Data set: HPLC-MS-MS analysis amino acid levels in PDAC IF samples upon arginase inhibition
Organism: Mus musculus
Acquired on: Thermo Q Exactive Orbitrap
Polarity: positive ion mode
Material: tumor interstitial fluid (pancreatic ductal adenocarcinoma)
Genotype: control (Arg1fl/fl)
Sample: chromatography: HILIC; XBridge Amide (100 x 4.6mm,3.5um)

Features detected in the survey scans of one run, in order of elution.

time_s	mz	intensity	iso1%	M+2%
538	140.0106	1.5e5	-	-
538	291.0816	1.4e5	-	-
538	240.1559	1.2e5	-	-
538	268.1037	1.0e5	-	-
538	199.1802	9.3e4	-	-
538	274.9591	7.3e4	-	-
538	96.0442	7.2e4	-	-
538	281.0284	7.0e4	-	-
540	163.0895	7.1e5	-	-
540	74.0785	6.1e5	-	-
540	161.1303	5.4e5	-	-
540	205.0816	4.4e5	-	-
540	121.0873	4.4e5	-	-
540	239.1726	4.4e5	-	-
540	177.0878	4.3e5	-	-
540	207.0139	3.9e5	-	-
540	198.0845	3.9e5	-	-
540	138.1136	3.8e5	-	-
540	87.0552	3.7e5	-	-
540	178.0584	2.9e5	-	-
540	276.0004	2.6e5	-	-
540	134.1286	2.5e5	-	-
540	399.1874	2.0e5	-	-
540	434.1306	1.9e5	-	-
540	187.0695	1.9e5	-	-
540	463.9874	1.6e5	-	-
540	150.0759	1.4e5	-	-
540	134.0576	1.3e5	-	-
540	190.0473	1.3e5	-	-
540	202.0979	1.2e5	-	-
540	177.0999	1.2e5	-	-
540	109.0536	1.0e5	-	-
540	113.1072	1.0e5	-	-
540	146.9801	1.0e5	-	-
540	158.1539	9.8e4	-	-
540	82.0480	9.0e4	-	-
541	170.0323	7.7e5	-	-
541	220.0722	5.2e5	-	-
541	386.0255	3.7e5	-	-
541	437.1431	3.1e5	-	-
